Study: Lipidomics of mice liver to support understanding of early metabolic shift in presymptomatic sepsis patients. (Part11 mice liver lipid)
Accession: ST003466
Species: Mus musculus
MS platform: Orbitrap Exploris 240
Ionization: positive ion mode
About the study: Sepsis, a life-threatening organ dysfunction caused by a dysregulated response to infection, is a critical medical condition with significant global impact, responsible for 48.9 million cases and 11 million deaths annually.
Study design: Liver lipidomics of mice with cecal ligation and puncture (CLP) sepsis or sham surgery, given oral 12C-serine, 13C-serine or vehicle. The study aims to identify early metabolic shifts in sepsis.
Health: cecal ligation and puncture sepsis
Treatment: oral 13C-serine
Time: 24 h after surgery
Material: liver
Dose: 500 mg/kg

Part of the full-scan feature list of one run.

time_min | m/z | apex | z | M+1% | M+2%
6.31 | 728.535 | 3.3e5 | - | - | -
6.31 | 938.531 | 3.0e5 | 1 | 82 | 83
6.31 | 889.526 | 2.1e5 | - | - | -
6.31 | 726.142 | 2.1e5 | - | - | -
6.31 | 239.149 | 1.7e5 | - | - | -
6.31 | 727.137 | 1.7e5 | - | - | -
6.31 | 811.531 | 1.6e5 | - | - | -
6.31 | 600.469 | 1.3e5 | - | - | -
6.32 | 801.543 | 3.1e5 | 2 | 97 | -
6.32 | 730.535 | 2.6e5 | - | - | -
6.32 | 862.509 | 2.5e5 | 1 | 78 | 75
6.32 | 864.231 | 2.4e5 | - | - | -
6.32 | 758.278 | 2.0e5 | - | - | -
6.32 | 475.741 | 1.7e5 | - | - | -
6.32 | 918.483 | 1.6e5 | - | - | -
6.32 | 924.494 | 1.5e5 | - | - | -
6.32 | 836.037 | 1.5e5 | - | - | -
6.32 | 760.463 | 1.4e5 | - | - | -
6.32 | 720.872 | 1.2e5 | - | - | -
6.33 | 866.523 | 8.6e5 | 1 | 59 | 34
6.33 | 890.576 | 4.5e5 | 1 | 51 | -
6.33 | 966.528 | 3.4e5 | 1 | 40 | -
6.33 | 793.559 | 3.0e5 | - | - | -
6.33 | 840.624 | 3.0e5 | 1 | 71 | -
6.33 | 304.300 | 2.3e5 | - | - | -
6.33 | 1002.500 | 2.3e5 | 1 | 59 | -
6.33 | 776.232 | 1.8e5 | - | - | -
6.33 | 361.366 | 1.4e5 | - | - | -
6.33 | 368.425 | 1.4e5 | - | - | -
6.33 | 499.314 | 1.4e5 | - | - | -
6.33 | 476.307 | 1.3e5 | - | - | -
6.34 | 750.507 | 1.2e6 | 1 | 57 | -
6.34 | 726.530 | 1.2e6 | 1 | 70 | -
6.34 | 872.539 | 6.0e5 | 1 | 65 | -
6.34 | 836.200 | 5.9e5 | 1 | 52 | 47
6.34 | 410.762 | 3.6e5 | 2 | 40 | -
6.34 | 203.081 | 3.5e5 | - | - | -
6.34 | 902.521 | 3.4e5 | 1 | 51 | -
6.34 | 681.472 | 3.2e5 | 1 | 55 | -
6.34 | 805.052 | 2.8e5 | - | - | -
6.34 | 470.369 | 2.4e5 | - | - | -
6.34 | 870.536 | 1.7e5 | - | - | -
6.34 | 724.514 | 1.7e5 | - | - | -
6.34 | 716.438 | 1.4e5 | - | - | -
6.35 | 203.086 | 6.7e5 | - | - | -
6.35 | 740.547 | 4.8e5 | 1 | 44 | -
6.35 | 856.491 | 2.6e5 | - | - | -
6.35 | 996.478 | 1.4e5 | - | - | -
6.35 | 245.100 | 1.4e5 | - | - | -
6.36 | 934.511 | 3.0e5 | 1 | 87 | -
6.36 | 763.071 | 1.9e5 | - | - | -
6.36 | 865.229 | 1.9e5 | 1 | 71 | -
6.36 | 904.590 | 1.8e5 | - | - | -
6.37 | 762.893 | 1.6e5 | - | - | -
6.37 | 1011.083 | 1.2e5 | - | - | -
6.38 | 716.514 | 2.7e5 | - | - | -
6.38 | 514.395 | 1.5e5 | - | - | -
6.38 | 736.490 | 1.3e5 | - | - | -
6.39 | 856.584 | 2.2e5 | - | - | -
6.39 | 753.054 | 1.4e5 | - | - | -
6.43 | 450.431 | 2.8e5 | 1 | 27 | -
6.44 | 628.218 | 1.7e5 | - | - | -
6.44 | 522.150 | 1.6e5 | 1 | 51 | -
6.47 | 626.216 | 4.4e5 | 1 | 63 | -
6.50 | 808.486 | 1.5e5 | 1 | 43 | -
6.52 | 786.504 | 3.9e5 | 1 | 58 | -
6.53 | 760.490 | 1.5e5 | - | - | -
6.54 | 758.277 | 4.6e5 | 1 | 66 | 57
6.54 | 729.231 | 2.2e5 | - | - | -
6.55 | 669.176 | 4.6e5 | 1 | 53 | 16
6.55 | 716.230 | 3.7e5 | 1 | 63 | 37
6.56 | 685.186 | 4.8e5 | 1 | 66 | 50
6.56 | 563.074 | 1.7e5 | 1 | 53 | -
6.56 | 651.145 | 1.6e5 | - | - | -
6.56 | 223.064 | 1.2e5 | - | - | -
6.57 | 667.176 | 9.0e5 | - | - | -
6.57 | 728.230 | 3.9e5 | - | - | -
6.57 | 376.396 | 3.4e5 | - | - | -
6.57 | 579.105 | 1.9e5 | 1 | 47 | -
6.58 | 668.178 | 6.8e5 | - | - | -
6.58 | 798.528 | 5.4e5 | 1 | 69 | -
6.58 | 792.577 | 2.8e5 | - | - | -
6.58 | 916.592 | 1.3e5 | - | - | -
6.58 | 658.510 | 1.2e5 | - | - | -
6.59 | 762.561 | 2.1e5 | - | - | -
6.59 | 779.901 | 1.4e5 | - | - | -
6.60 | 752.522 | 1.3e6 | - | - | -
6.60 | 814.537 | 5.5e5 | 1 | 61 | -
6.60 | 800.538 | 3.1e5 | - | - | -
6.60 | 722.513 | 2.6e5 | - | - | -
6.60 | 659.491 | 2.3e5 | - | - | -
6.60 | 772.549 | 2.0e5 | - | - | -
6.60 | 220.935 | 1.7e5 | - | - | -
6.60 | 773.552 | 1.7e5 | - | - | -
6.60 | 418.880 | 1.5e5 | - | - | -
6.60 | 382.316 | 1.2e5 | - | - | -
6.61 | 882.600 | 1.1e6 | 1 | 58 | 22
6.61 | 742.561 | 9.5e5 | 1 | 40 | -
6.61 | 816.587 | 5.7e5 | 1 | 63 | -
6.61 | 824.542 | 3.5e5 | - | - | -
6.61 | 757.647 | 2.8e5 | - | - | -
6.61 | 801.541 | 2.6e5 | - | - | -
6.61 | 777.332 | 2.2e5 | - | - | -
6.61 | 258.098 | 2.1e5 | - | - | -
6.61 | 600.469 | 1.7e5 | - | - | -
6.61 | 741.558 | 1.4e5 | - | - | -
6.61 | 912.196 | 1.4e5 | - | - | -
6.61 | 214.090 | 1.3e5 | - | - | -
6.62 | 788.522 | 5.1e5 | - | - | -
6.62 | 397.754 | 4.7e5 | 2 | 43 | -
6.62 | 763.510 | 2.5e5 | - | - | -
6.62 | 388.731 | 1.9e5 | - | - | -
6.62 | 432.280 | 1.6e5 | - | - | -
6.64 | 834.588 | 8.8e5 | 1 | 45 | 16
6.64 | 391.754 | 3.3e5 | - | - | -
6.64 | 338.342 | 2.6e5 | - | - | -
6.64 | 804.491 | 2.3e5 | - | - | -
6.64 | 731.536 | 2.2e5 | - | - | -
6.64 | 394.353 | 1.3e5 | - | - | -
6.65 | 780.552 | 1.2e6 | 1 | 51 | -
6.65 | 753.524 | 7.1e5 | 1 | 36 | -
6.65 | 766.574 | 4.7e5 | - | - | -
6.65 | 331.248 | 3.6e5 | - | - | -
6.65 | 842.591 | 3.1e5 | - | - | -
6.65 | 232.928 | 2.7e5 | - | - | -
6.65 | 820.583 | 2.2e5 | - | - | -
6.65 | 660.491 | 2.0e5 | - | - | -
6.65 | 623.503 | 1.8e5 | - | - | -
6.65 | 627.535 | 1.4e5 | - | - | -
6.66 | 768.553 | 1.2e6 | - | - | -
6.66 | 789.527 | 3.4e5 | - | - | -
6.66 | 401.738 | 3.3e5 | 2 | 67 | -
6.66 | 371.358 | 2.8e5 | - | - | -
6.66 | 904.590 | 2.7e5 | - | - | -
6.67 | 858.599 | 7.8e5 | 1 | 64 | -
6.67 | 730.536 | 3.4e5 | - | - | -
6.67 | 214.918 | 3.3e5 | - | - | -
6.68 | 767.535 | 7.4e5 | - | - | -
6.68 | 371.241 | 6.1e5 | 1 | 19 | -
6.68 | 821.591 | 1.9e5 | - | - | -
6.72 | 962.531 | 1.1e6 | - | - | -
6.72 | 990.524 | 7.4e5 | - | - | -
6.77 | 762.504 | 9.2e5 | - | - | -
6.85 | 897.544 | 1.0e6 | - | - | -
6.85 | 1271.311 | 8.6e5 | - | - | -
6.88 | 962.530 | 1.2e6 | - | - | -
6.88 | 990.525 | 8.3e5 | - | - | -
6.89 | 927.522 | 4.8e5 | - | - | -
6.89 | 850.252 | 3.7e5 | - | - | -
6.89 | 1026.499 | 2.9e5 | - | - | -
6.90 | 892.534 | 4.1e5 | - | - | -
6.90 | 570.458 | 2.6e5 | - | - | -
6.91 | 496.421 | 1.9e5 | - | - | -
6.91 | 350.892 | 1.8e5 | - | - | -
6.93 | 791.842 | 2.4e5 | - | - | -
6.94 | 432.280 | 1.6e5 | - | - | -
6.95 | 839.052 | 4.1e5 | - | - | -
6.95 | 452.394 | 2.0e5 | - | - | -
6.95 | 440.358 | 1.5e5 | - | - | -
6.96 | 923.558 | 2.9e5 | - | - | -
6.96 | 388.254 | 2.1e5 | - | - | -
6.96 | 558.421 | 2.0e5 | - | - | -
6.97 | 435.770 | 4.6e5 | - | - | -
6.97 | 990.538 | 2.6e5 | - | - | -
6.97 | 208.400 | 2.0e5 | - | - | -
6.97 | 614.483 | 1.8e5 | - | - | -
6.98 | 841.561 | 5.8e5 | 2 | 61 | -
6.98 | 1016.543 | 4.2e5 | 1 | 83 | -
6.98 | 482.405 | 3.3e5 | - | - | -
6.98 | 760.628 | 3.3e5 | 1 | 59 | -
6.98 | 939.543 | 3.2e5 | - | - | -
6.98 | 737.641 | 3.0e5 | - | - | -
6.98 | 844.075 | 3.0e5 | - | - | -
6.98 | 974.510 | 2.8e5 | - | - | -
6.98 | 258.098 | 2.1e5 | - | - | -
6.98 | 823.266 | 2.1e5 | - | - | -
6.98 | 818.592 | 1.6e5 | - | - | -
7.00 | 916.537 | 8.3e5 | 1 | 69 | 22
7.00 | 922.556 | 7.0e5 | - | - | -
7.00 | 984.525 | 4.1e5 | - | - | -
7.00 | 842.563 | 3.5e5 | 1 | 45 | -
7.00 | 806.091 | 2.4e5 | - | - | -
7.00 | 896.473 | 2.3e5 | - | - | -
7.00 | 920.556 | 2.0e5 | - | - | -
7.00 | 776.233 | 1.2e5 | - | - | -
7.01 | 851.559 | 4.0e5 | 2 | 91 | -
7.01 | 790.538 | 3.9e5 | 1 | 53 | -
7.01 | 855.068 | 3.8e5 | - | - | -
7.01 | 208.149 | 3.1e5 | - | - | -
7.01 | 952.534 | 3.0e5 | - | - | -
7.01 | 906.508 | 2.8e5 | - | - | -
7.01 | 885.552 | 2.4e5 | - | - | -
7.01 | 228.105 | 2.3e5 | - | - | -
7.01 | 208.143 | 1.9e5 | - | - | -
7.01 | 242.121 | 1.8e5 | - | - | -
7.01 | 864.526 | 1.2e5 | - | - | -
7.02 | 764.522 | 9.7e5 | 1 | 51 | 22
7.02 | 858.527 | 8.0e5 | - | - | -
7.02 | 794.567 | 5.7e5 | 1 | 61 | -
7.02 | 988.547 | 5.5e5 | 1 | 54 | -
7.02 | 890.638 | 4.0e5 | 1 | 76 | -
7.02 | 907.510 | 2.6e5 | - | - | -
7.02 | 687.506 | 2.2e5 | - | - | -
7.02 | 500.749 | 2.0e5 | - | - | -
7.02 | 855.517 | 1.8e5 | - | - | -
7.02 | 865.527 | 1.7e5 | - | - | -
7.02 | 844.572 | 1.6e5 | - | - | -
7.02 | 212.143 | 1.5e5 | - | - | -
7.02 | 226.159 | 1.2e5 | - | - | -
7.03 | 874.492 | 4.4e5 | 1 | 63 | -
7.03 | 436.271 | 3.0e5 | - | - | -
7.03 | 860.532 | 2.7e5 | - | - | -
7.03 | 985.531 | 2.5e5 | - | - | -
7.03 | 877.503 | 1.9e5 | - | - | -
7.03 | 208.394 | 1.4e5 | - | - | -
7.04 | 792.591 | 7.6e5 | 1 | 57 | -
7.04 | 912.525 | 2.9e5 | - | - | -
7.04 | 861.536 | 2.5e5 | - | - | -
7.04 | 496.421 | 1.8e5 | - | - | -
7.04 | 382.317 | 1.4e5 | - | - | -
7.04 | 975.505 | 1.3e5 | - | - | -
7.05 | 858.600 | 7.2e5 | 1 | 65 | -
7.05 | 714.507 | 5.1e5 | - | - | -
7.05 | 729.590 | 1.8e5 | - | - | -
7.05 | 426.342 | 1.7e5 | - | - | -
7.05 | 806.355 | 1.5e5 | - | - | -
7.05 | 361.366 | 1.4e5 | - | - | -
7.05 | 239.149 | 1.2e5 | - | - | -
7.06 | 752.522 | 3.7e5 | 1 | 58 | -
7.06 | 781.907 | 1.9e5 | - | - | -
7.06 | 283.175 | 1.8e5 | - | - | -
7.06 | 848.516 | 1.5e5 | - | - | -
7.07 | 702.507 | 2.6e5 | - | - | -
7.07 | 245.099 | 1.6e5 | - | - | -
7.07 | 716.437 | 1.2e5 | - | - | -
7.08 | 715.510 | 3.0e5 | 1 | 39 | -
7.08 | 662.232 | 2.1e5 | - | - | -
7.11 | 424.363 | 1.4e5 | - | - | -
7.11 | 660.490 | 1.4e5 | - | - | -
7.12 | 282.905 | 3.1e5 | - | - | -
7.12 | 892.540 | 1.3e5 | 1 | 52 | -
7.14 | 288.922 | 2.5e5 | - | - | -
7.14 | 220.935 | 1.3e5 | - | - | -
7.15 | 800.322 | 2.5e5 | 1 | 71 | 52
7.15 | 750.256 | 1.3e5 | - | - | -
7.15 | 609.326 | 1.2e5 | - | - | -
7.16 | 782.076 | 1.2e5 | - | - | -
7.17 | 350.892 | 2.1e5 | - | - | -
7.17 | 767.396 | 1.7e5 | - | - | -
7.17 | 371.101 | 1.6e5 | - | - | -
7.17 | 667.176 | 1.3e5 | - | - | -
7.17 | 232.928 | 1.3e5 | - | - | -
7.18 | 772.292 | 6.3e5 | 1 | 76 | 57
7.18 | 816.505 | 1.6e5 | - | - | -
7.19 | 932.532 | 2.4e5 | - | - | -
7.20 | 371.240 | 5.4e5 | - | - | -
7.22 | 925.513 | 1.2e6 | 1 | 57 | -
7.22 | 828.553 | 1.2e6 | - | - | -
7.22 | 757.556 | 4.4e5 | - | - | -
7.26 | 932.621 | 1.3e6 | - | - | -
7.28 | 624.508 | 1.3e6 | - | - | -
7.28 | 227.452 | 1.0e6 | - | - | -
7.31 | 227.448 | 1.3e6 | - | - | -
7.34 | 704.524 | 1.0e6 | - | - | -
7.35 | 410.762 | 8.2e5 | - | - | -
7.36 | 1183.799 | 1.3e6 | - | - | -
7.36 | 1174.783 | 1.2e6 | - | - | -
7.36 | 866.524 | 9.7e5 | - | - | -
7.37 | 818.568 | 9.1e5 | - | - | -
7.38 | 748.527 | 7.4e5 | - | - | -
7.38 | 836.607 | 5.9e5 | - | - | -
7.40 | 872.539 | 1.1e6 | - | - | -
7.40 | 889.527 | 6.1e5 | - | - | -
7.42 | 938.530 | 5.5e5 | - | - | -
7.42 | 867.523 | 4.9e5 | - | - | -
7.43 | 224.128 | 9.2e5 | - | - | -
7.43 | 890.530 | 3.7e5 | - | - | -
7.46 | 222.112 | 2.5e5 | - | - | -
7.47 | 964.547 | 4.1e5 | - | - | -
7.47 | 915.541 | 3.1e5 | - | - | -
7.48 | 762.199 | 1.1e6 | - | - | -
7.48 | 880.262 | 7.4e5 | - | - | -
7.48 | 893.540 | 5.6e5 | - | - | -
7.48 | 300.144 | 4.8e5 | - | - | -
7.48 | 842.567 | 3.6e5 | - | - | -
7.48 | 899.556 | 3.4e5 | - | - | -
7.49 | 536.504 | 1.1e6 | - | - | -
7.49 | 518.493 | 5.8e5 | - | - | -
7.49 | 727.573 | 3.4e5 | - | - | -
7.50 | 854.232 | 1.2e6 | - | - | -
7.50 | 863.626 | 4.8e5 | - | - | -
7.52 | 802.549 | 9.3e5 | - | - | -
7.68 | 1190.319 | 1.1e6 | - | - | -
7.69 | 399.264 | 7.8e5 | - | - | -
7.71 | 1162.345 | 5.6e5 | - | - | -
7.72 | 826.547 | 6.8e5 | - | - | -
7.72 | 1195.336 | 6.6e5 | 2 | 123 | -
7.73 | 914.529 | 1.0e6 | 1 | 84 | -
7.73 | 865.531 | 6.8e5 | - | - | -
7.73 | 783.069 | 6.2e5 | - | - | -
7.73 | 942.529 | 5.2e5 | - | - | -
7.73 | 704.519 | 3.8e5 | - | - | -
7.74 | 791.054 | 5.6e5 | - | - | -
7.76 | 794.061 | 9.6e5 | 2 | 64 | -
7.76 | 805.554 | 4.9e5 | - | - | -
7.77 | 430.381 | 3.5e5 | - | - | -
7.79 | 874.556 | 1.0e6 | - | - | -
7.79 | 843.573 | 4.6e5 | - | - | -
7.79 | 864.525 | 4.4e5 | - | - | -
7.79 | 512.417 | 3.2e5 | - | - | -
7.80 | 557.457 | 4.2e5 | - | - | -
7.80 | 872.553 | 4.1e5 | - | - | -
7.81 | 782.029 | 8.2e5 | - | - | -
7.81 | 717.589 | 6.0e5 | - | - | -
7.81 | 824.596 | 3.1e5 | - | - | -
7.83 | 789.598 | 9.3e5 | - | - | -
7.83 | 817.556 | 8.2e5 | - | - | -
7.83 | 795.573 | 8.2e5 | - | - | -
7.83 | 940.544 | 7.0e5 | 1 | 52 | -
7.83 | 785.466 | 5.4e5 | - | - | -
7.83 | 816.593 | 4.6e5 | - | - | -
7.83 | 866.524 | 3.7e5 | - | - | -
7.83 | 858.544 | 3.6e5 | - | - | -
7.83 | 526.432 | 3.2e5 | - | - | -
7.84 | 807.067 | 8.4e5 | - | - | -
7.84 | 788.547 | 5.6e5 | - | - | -
7.84 | 968.541 | 4.5e5 | - | - | -
7.85 | 814.614 | 7.8e5 | - | - | -
7.85 | 1498.082 | 5.8e5 | - | - | -
7.85 | 875.558 | 5.7e5 | - | - | -
7.85 | 411.770 | 5.3e5 | - | - | -
7.85 | 787.643 | 4.3e5 | - | - | -
7.86 | 796.078 | 9.1e5 | - | - | -
7.87 | 599.505 | 6.7e5 | - | - | -
7.87 | 846.457 | 6.2e5 | 1 | 67 | -
7.87 | 780.482 | 4.4e5 | - | - | -
7.88 | 842.567 | 9.4e5 | - | - | -
7.88 | 856.583 | 5.4e5 | - | - | -
7.88 | 803.555 | 4.8e5 | - | - | -
7.88 | 805.554 | 3.5e5 | - | - | -
7.88 | 808.502 | 3.1e5 | - | - | -
7.88 | 799.597 | 3.0e5 | - | - | -
7.89 | 813.611 | 1.4e6 | - | - | -
7.89 | 868.539 | 1.0e6 | 1 | 47 | 35
7.89 | 857.673 | 5.7e5 | - | - | -
7.89 | 891.545 | 5.6e5 | - | - | -
7.89 | 864.526 | 5.3e5 | - | - | -
7.89 | 759.999 | 4.8e5 | - | - | -
7.89 | 842.636 | 3.8e5 | - | - | -
7.90 | 824.473 | 6.2e5 | 1 | 65 | -
7.91 | 430.381 | 1.3e6 | - | - | -
7.91 | 942.543 | 3.5e5 | - | - | -
7.91 | 331.248 | 2.4e5 | - | - | -
7.92 | 432.280 | 2.8e5 | - | - | -
7.92 | 440.358 | 2.6e5 | - | - | -
7.93 | 892.544 | 2.9e5 | - | - | -
7.93 | 236.168 | 2.7e5 | - | - | -
7.93 | 528.411 | 1.8e5 | - | - | -
7.93 | 600.468 | 1.5e5 | - | - | -
7.95 | 496.421 | 2.7e5 | - | - | -
7.96 | 616.462 | 1.7e5 | - | - | -
7.97 | 846.600 | 6.8e5 | 1 | 60 | -
7.98 | 860.615 | 4.8e5 | 1 | 51 | -
7.98 | 914.530 | 1.3e5 | - | - | -
7.98 | 843.524 | 1.3e5 | - | - | -
7.99 | 602.447 | 1.3e5 | - | - | -
8.00 | 945.198 | 6.5e5 | - | - | -
8.00 | 817.212 | 1.7e5 | - | - | -
8.00 | 521.327 | 1.5e5 | - | - | -
8.00 | 354.285 | 1.4e5 | - | - | -
8.00 | 232.928 | 1.3e5 | - | - | -
8.00 | 231.321 | 1.3e5 | - | - | -
8.01 | 925.368 | 3.4e5 | - | - | -
8.01 | 350.892 | 2.4e5 | - | - | -
8.01 | 225.043 | 1.7e5 | - | - | -
8.02 | 931.270 | 9.5e5 | 1 | 26 | -
8.02 | 355.070 | 3.2e5 | 1 | 38 | -
8.02 | 359.028 | 3.1e5 | - | - | -
8.02 | 268.978 | 2.3e5 | - | - | -
8.02 | 744.175 | 2.0e5 | - | - | -
8.02 | 426.342 | 1.5e5 | - | - | -
8.02 | 540.446 | 1.4e5 | - | - | -
8.02 | 445.120 | 1.4e5 | - | - | -
8.03 | 889.231 | 6.8e5 | 1 | 50 | 50
8.03 | 965.296 | 6.6e5 | - | - | -
8.03 | 925.149 | 4.5e5 | 1 | 86 | -
8.03 | 299.062 | 2.7e5 | - | - | -
8.03 | 815.215 | 2.7e5 | 1 | 53 | -
8.03 | 288.922 | 2.3e5 | - | - | -
8.03 | 932.216 | 1.5e5 | - | - | -
8.04 | 946.201 | 6.1e5 | 1 | 86 | 64
8.04 | 925.392 | 3.9e5 | 1 | 89 | -
8.04 | 925.173 | 3.8e5 | 1 | 81 | -
8.04 | 938.286 | 3.5e5 | 1 | 89 | 76
8.04 | 873.476 | 2.9e5 | - | - | -
8.04 | 934.442 | 2.4e5 | - | - | -
8.04 | 350.254 | 2.1e5 | - | - | -
8.04 | 338.342 | 1.5e5 | - | - | -
8.04 | 231.071 | 1.4e5 | - | - | -
8.05 | 969.317 | 6.4e5 | 1 | 60 | 24
